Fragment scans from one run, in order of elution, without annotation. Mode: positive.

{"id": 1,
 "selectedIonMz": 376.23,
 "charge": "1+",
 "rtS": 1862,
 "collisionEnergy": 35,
 "mz": [123.07,125.08,139.13,151.08,153.19,171.22,172.95,181.06,183.10,185.21,218.21,225.19,246.17,252.60,254.81,259.24,272.47,273.13,277.24,287.16,294.58,295.28,308.15,312.64,313.29,318.74,322.36,331.06,340.24,341.20,344.22,355.21,358.17,359.10,360.81,367.00],
 "intensity": [55,44,56,43,45,49,77,84,66,64,42,43,141,57,57,82,42,47,46,44,65,112,217,160,999,79,46,540,83,47,74,74,475,359,61,128]}

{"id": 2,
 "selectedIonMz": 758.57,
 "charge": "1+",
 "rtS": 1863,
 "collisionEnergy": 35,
 "mz": [345.26,378.03,379.28,484.41,487.21,501.80,545.24,546.30,547.38,563.09,563.98,592.54,599.65,608.35,616.74,625.25,626.19,627.34,628.21,671.43,679.28,699.22,710.58,711.67,712.31,713.50,714.48,715.59,721.49,723.37,725.07,726.09,738.56,739.34,740.44,741.48],
 "intensity": [83,82,86,118,155,141,85,343,221,158,122,120,259,78,77,120,249,174,98,151,85,130,182,80,91,999,478,278,129,160,176,105,230,324,188,172]}

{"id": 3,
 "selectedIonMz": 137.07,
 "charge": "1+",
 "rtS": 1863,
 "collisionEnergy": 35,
 "mz": [81.11,89.96,90.93,95.06,118.97,119.97],
 "intensity": [33,999,31,56,49,59]}

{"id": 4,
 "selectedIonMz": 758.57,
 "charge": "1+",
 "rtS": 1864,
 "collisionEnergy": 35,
 "mz": [273.34,346.40,478.50,479.49,486.36,487.35,489.48,512.13,542.60,544.49,548.04,565.34,566.28,573.58,585.29,594.86,601.13,628.35,650.53,654.24,655.74,661.18,671.37,674.74,675.87,691.25,701.24,710.13,714.49,715.37,723.44,727.33,735.41,738.00,741.13,741.78],
 "intensity": [149,118,114,150,229,91,130,137,94,95,194,93,257,144,89,227,124,256,105,137,139,139,382,96,185,92,106,169,999,555,100,218,176,323,396,397]}

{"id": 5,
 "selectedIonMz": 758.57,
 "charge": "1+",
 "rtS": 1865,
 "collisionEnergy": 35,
 "mz": [319.58,475.09,480.98,487.29,502.34,503.89,545.29,546.44,547.32,564.43,576.52,591.54,599.49,600.60,605.38,625.66,628.34,672.94,676.54,679.01,685.30,695.20,698.62,711.02,711.91,713.26,714.43,715.53,721.41,722.25,725.01,727.25,739.05,739.70,740.39,741.54],
 "intensity": [92,115,88,75,75,90,77,140,140,80,73,89,223,100,87,84,99,194,97,80,92,87,78,98,193,999,529,186,190,143,72,74,587,156,366,148]}

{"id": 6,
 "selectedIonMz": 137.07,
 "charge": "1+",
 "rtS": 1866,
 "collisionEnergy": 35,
 "mz": [81.00,89.96,91.07,94.99,118.93,120.10],
 "intensity": [42,999,34,65,42,63]}

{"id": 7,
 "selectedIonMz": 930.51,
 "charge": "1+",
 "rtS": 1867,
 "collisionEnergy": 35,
 "mz": [319.10,408.34,457.36,503.19,534.59,566.95,587.47,588.60,612.62,635.40,645.14,646.16,647.40,649.42,663.19,687.91,712.39,727.12,732.22,744.00,761.36,773.42,780.67,799.29,800.63,844.42,845.21,845.81,866.54,873.00,882.00,885.50,886.45,912.55,913.26,914.18],
 "intensity": [77,86,83,171,98,89,78,172,176,85,630,228,141,167,379,110,127,139,78,134,112,141,131,166,113,139,93,112,180,96,85,999,132,216,96,265]}

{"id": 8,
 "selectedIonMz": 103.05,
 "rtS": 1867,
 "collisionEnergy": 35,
 "mz": [60.00,81.78,86.08,90.74],
 "intensity": [999,643,85,369]}

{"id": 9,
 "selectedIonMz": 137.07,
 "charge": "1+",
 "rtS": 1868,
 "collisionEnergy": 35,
 "mz": [80.99,89.98,91.01,95.01,109.12,119.01,120.03],
 "intensity": [34,999,35,62,31,41,67]}

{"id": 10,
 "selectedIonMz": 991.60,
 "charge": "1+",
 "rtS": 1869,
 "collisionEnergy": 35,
 "mz": [461.70,462.49,478.64,557.76,568.51,570.40,579.89,612.40,626.41,627.33,630.28,646.56,697.28,701.49,776.04,788.53,789.41,790.37,791.16,791.83,807.64,808.60,825.47,827.36,838.44,889.45,908.31,925.57,933.06,935.35,944.63,948.51,949.46,950.51,974.60,975.44],
 "intensity": [199,238,187,236,286,382,339,267,349,607,195,328,366,282,191,395,884,683,338,729,410,187,195,156,176,634,160,199,210,264,527,489,385,161,287,999]}

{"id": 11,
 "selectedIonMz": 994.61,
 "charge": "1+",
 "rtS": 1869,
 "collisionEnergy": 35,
 "mz": [420.01,460.96,462.67,478.44,479.44,481.40,482.24,551.36,577.53,609.53,610.80,627.04,628.27,630.02,644.40,659.52,673.78,682.57,719.65,745.82,790.15,791.13,792.18,793.81,807.17,808.64,847.36,859.96,864.48,867.74,906.53,934.47,940.31,949.63,963.25,976.47],
 "intensity": [136,104,218,200,112,168,107,198,190,153,131,434,557,131,118,145,104,139,141,103,999,612,176,357,171,193,109,145,227,278,107,124,166,602,273,163]}

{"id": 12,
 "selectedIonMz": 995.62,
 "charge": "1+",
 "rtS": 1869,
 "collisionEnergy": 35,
 "mz": [395.32,437.39,459.44,473.58,477.54,478.99,480.31,557.87,573.54,609.31,628.26,629.21,660.01,667.76,674.55,681.43,694.44,744.82,759.64,790.07,792.29,793.04,804.32,805.47,809.43,810.94,827.18,862.19,917.81,927.47,941.37,946.37,950.59,951.76,962.42,977.40],
 "intensity": [512,433,410,442,408,859,392,486,459,649,529,768,691,597,314,477,777,423,829,775,989,339,354,434,906,306,847,374,334,341,373,861,836,999,594,970]}

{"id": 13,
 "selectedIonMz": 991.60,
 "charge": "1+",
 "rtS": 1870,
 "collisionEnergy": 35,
 "mz": [458.58,459.53,460.47,461.48,476.30,477.31,478.38,479.46,607.22,608.40,609.29,610.35,624.30,625.38,626.31,627.18,628.26,629.29,639.26,640.42,641.55,642.71,643.49,644.30,645.25,787.36,788.25,789.26,790.33,791.35,792.45,806.02,807.12,808.16,809.31,825.01],
 "intensity": [73,79,77,47,94,129,188,64,111,123,95,65,124,340,437,349,219,62,52,75,70,93,71,107,74,158,687,999,652,281,56,197,219,162,49,49]}

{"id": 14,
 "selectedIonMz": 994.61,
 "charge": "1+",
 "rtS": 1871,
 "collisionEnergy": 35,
 "mz": [321.25,368.35,413.55,459.68,478.69,479.42,496.34,508.35,541.23,608.13,609.42,611.49,626.16,626.99,628.33,629.21,642.13,660.39,715.66,774.69,790.42,791.29,792.24,801.65,803.37,807.96,810.98,812.53,826.63,931.46,934.04,946.61,947.93,949.82,950.69,976.43],
 "intensity": [212,140,244,360,291,511,255,154,286,201,363,240,445,602,625,814,413,160,345,151,999,323,547,194,158,294,169,195,197,276,252,223,197,630,224,431]}

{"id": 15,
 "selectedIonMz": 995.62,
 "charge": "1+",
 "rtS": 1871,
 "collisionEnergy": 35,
 "mz": [433.39,460.22,461.65,465.45,478.23,479.08,507.03,551.22,587.50,603.76,610.28,611.10,620.40,627.44,628.96,630.43,643.76,646.39,647.79,664.14,786.39,791.25,792.40,810.52,816.17,819.51,827.91,843.94,850.57,858.35,907.92,910.14,949.41,950.33,951.59,977.11],
 "intensity": [112,147,153,92,190,155,135,95,103,140,258,215,110,231,440,96,104,224,117,130,92,999,735,190,209,151,182,174,86,166,85,112,143,398,315,703]}

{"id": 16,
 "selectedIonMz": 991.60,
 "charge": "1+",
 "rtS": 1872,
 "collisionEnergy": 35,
 "mz": [302.51,427.75,431.21,457.14,458.56,476.48,478.18,557.81,610.33,622.01,624.82,625.73,626.65,627.50,681.13,689.60,697.21,702.08,743.56,760.61,788.39,789.33,790.04,790.64,806.44,807.49,825.90,903.63,938.54,942.83,947.64,956.26,960.45,969.70,973.57,974.68],
 "intensity": [155,529,374,521,187,200,142,278,141,152,451,734,853,173,181,254,141,249,162,299,386,836,404,705,158,345,365,146,148,224,999,376,150,314,713,687]}

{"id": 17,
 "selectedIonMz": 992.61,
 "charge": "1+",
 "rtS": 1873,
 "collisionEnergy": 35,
 "mz": [458.69,459.75,460.52,461.42,476.60,477.42,478.39,479.45,480.45,607.35,608.36,609.35,610.39,624.47,625.45,626.40,627.29,628.24,629.25,640.37,641.41,642.49,644.30,645.30,646.26,788.24,789.27,790.34,791.37,792.31,806.22,807.12,808.06,809.09,810.17,825.31],
 "intensity": [51,102,76,86,102,143,183,164,66,50,126,140,95,73,264,480,461,308,172,71,91,89,95,159,89,245,751,999,641,178,70,108,235,106,57,62]}

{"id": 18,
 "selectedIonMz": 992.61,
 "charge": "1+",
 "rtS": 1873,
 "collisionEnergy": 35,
 "mz": [443.52,447.48,476.44,477.52,479.80,495.48,506.34,624.99,626.49,627.26,629.14,645.57,685.33,691.53,731.37,744.67,769.33,788.45,789.55,790.35,791.45,798.62,807.39,809.39,827.85,850.01,863.89,897.66,898.39,907.92,948.53,949.55,970.90,971.56,974.72,975.79],
 "intensity": [278,150,192,206,210,253,175,171,414,508,358,176,559,249,160,174,186,236,999,386,217,151,363,275,174,284,179,251,216,150,776,917,226,176,473,469]}

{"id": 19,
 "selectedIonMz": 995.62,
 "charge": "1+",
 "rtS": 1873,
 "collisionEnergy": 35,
 "mz": [351.16,460.76,462.83,477.34,478.29,479.36,480.48,507.40,525.75,610.65,613.68,627.40,628.14,629.14,630.46,642.38,643.83,647.02,704.89,762.20,791.22,792.51,798.38,803.91,819.52,862.93,863.88,893.16,907.79,931.97,933.69,950.04,950.67,961.52,976.93,977.58],
 "intensity": [142,153,135,231,171,339,225,140,187,146,91,921,999,242,200,154,143,302,93,338,924,923,163,210,128,236,223,209,191,261,214,295,584,137,381,119]}

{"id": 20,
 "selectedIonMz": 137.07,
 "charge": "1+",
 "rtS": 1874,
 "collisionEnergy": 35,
 "mz": [81.10,89.95,91.07,94.97,118.96,120.07],
 "intensity": [45,999,38,56,38,63]}

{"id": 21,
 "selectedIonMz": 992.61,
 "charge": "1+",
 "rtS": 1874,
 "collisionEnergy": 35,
 "mz": [377.64,434.35,443.38,445.14,458.54,459.58,460.31,476.08,481.38,609.53,622.69,624.60,626.40,627.03,632.94,639.82,641.39,697.17,725.45,736.63,743.60,779.24,788.40,789.58,807.19,810.96,824.67,825.71,856.42,904.32,918.77,929.77,947.78,948.46,960.32,974.60],
 "intensity": [198,133,183,142,439,177,172,199,400,155,394,347,352,217,223,296,247,133,180,136,349,227,929,999,302,144,313,144,207,141,144,236,769,521,135,450]}

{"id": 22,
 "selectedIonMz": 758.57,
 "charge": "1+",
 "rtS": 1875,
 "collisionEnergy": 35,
 "mz": [450.56,478.49,482.34,484.35,496.50,501.64,545.59,563.16,599.50,600.50,626.94,627.57,630.31,631.35,683.33,685.39,694.38,703.71,711.35,712.82,713.62,714.54,715.62,720.84,721.64,722.50,723.20,725.30,726.30,734.17,736.98,737.90,739.12,740.17,741.37,748.24],
 "intensity": [180,108,136,168,137,228,129,150,297,144,112,117,137,125,157,116,248,181,256,614,303,293,196,317,173,172,210,249,182,182,173,119,999,687,311,137]}

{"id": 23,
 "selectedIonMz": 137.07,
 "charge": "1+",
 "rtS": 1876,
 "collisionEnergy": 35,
 "mz": [81.00,89.93,90.97,95.06,109.10,118.97,119.93],
 "intensity": [44,999,47,69,37,54,63]}

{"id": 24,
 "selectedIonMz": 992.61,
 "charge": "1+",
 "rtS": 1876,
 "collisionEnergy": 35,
 "mz": [326.81,345.69,369.16,428.41,432.62,458.98,462.48,468.74,477.61,479.55,508.28,580.72,605.24,608.34,628.55,629.30,640.19,641.22,643.54,662.79,684.57,686.22,705.74,728.97,790.48,791.71,818.09,842.52,851.93,876.11,909.41,915.12,919.95,949.42,950.60,976.84],
 "intensity": [65,54,44,75,90,125,59,64,81,74,46,67,104,61,200,89,121,108,87,61,86,69,41,85,277,280,75,45,59,43,60,63,69,999,136,70]}

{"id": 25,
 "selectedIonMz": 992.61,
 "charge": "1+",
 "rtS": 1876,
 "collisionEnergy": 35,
 "mz": [314.30,415.42,445.22,476.63,477.53,478.69,491.28,495.58,507.32,562.43,608.49,623.23,625.92,628.47,640.33,645.51,790.45,791.45,807.42,808.20,817.72,818.60,847.17,855.30,862.12,905.77,908.53,909.83,937.41,948.43,949.66,954.86,957.54,960.59,963.22,975.77],
 "intensity": [40,54,104,126,88,52,120,53,44,71,42,44,137,51,42,82,147,254,119,63,69,118,52,67,55,59,53,46,88,812,999,47,85,48,45,82]}

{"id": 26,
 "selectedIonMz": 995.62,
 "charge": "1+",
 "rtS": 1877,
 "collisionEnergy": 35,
 "mz": [334.47,341.14,366.14,446.16,460.27,461.69,479.40,481.15,507.17,541.08,578.14,609.22,627.68,629.35,643.37,683.71,699.55,712.21,744.99,748.48,759.49,791.58,792.70,793.31,810.66,826.58,828.19,861.13,869.32,907.08,910.23,922.15,934.40,950.59,951.85,977.26],
 "intensity": [126,104,97,121,127,160,221,245,108,127,142,102,484,343,191,97,175,141,246,123,105,98,300,266,236,115,204,146,135,116,249,382,163,999,100,577]}

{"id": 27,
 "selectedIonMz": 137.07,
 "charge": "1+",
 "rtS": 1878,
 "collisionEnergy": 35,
 "mz": [81.05,89.97,90.99,94.98,118.93,120.00],
 "intensity": [37,999,34,58,52,74]}

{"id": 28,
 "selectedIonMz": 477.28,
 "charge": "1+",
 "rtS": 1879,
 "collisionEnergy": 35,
 "mz": [219.98,237.12,238.09,253.61,254.97,256.00,289.08,309.19,310.23,310.99,316.33,333.38,334.24,345.32,350.87,352.05,369.02,370.00,387.17,432.45,459.14,459.91],
 "intensity": [37,78,244,30,110,316,130,38,191,273,61,78,303,40,42,193,381,999,31,39,78,33]}

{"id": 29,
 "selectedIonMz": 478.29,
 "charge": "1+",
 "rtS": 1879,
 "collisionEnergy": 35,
 "mz": [238.01,239.11,255.99,257.02,289.03,290.12,310.37,311.28,312.02,317.31,334.36,335.11,346.24,352.60,353.20,369.32,370.16,371.01,390.14,419.46,420.34,433.23,460.20],
 "intensity": [85,241,113,302,32,186,38,215,201,41,91,290,39,76,141,96,354,999,52,44,46,42,129]}

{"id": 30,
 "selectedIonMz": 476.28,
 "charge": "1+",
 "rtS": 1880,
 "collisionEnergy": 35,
 "mz": [238.11,239.16,255.31,256.11,257.15,289.38,290.31,291.32,310.17,311.08,311.96,333.40,334.19,335.09,352.15,352.96,369.00,369.97,370.93,371.88,459.33],
 "intensity": [142,99,90,189,182,49,79,44,129,199,158,49,161,152,104,94,222,999,608,32,34]}

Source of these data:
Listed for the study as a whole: Medicago truncatula, blank sample
Mass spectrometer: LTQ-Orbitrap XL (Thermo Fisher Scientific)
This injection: organism: Medicago truncatula; cultivar: Jemalong A17; tissue: shoot; treatment: 13C-labeled
Dataset: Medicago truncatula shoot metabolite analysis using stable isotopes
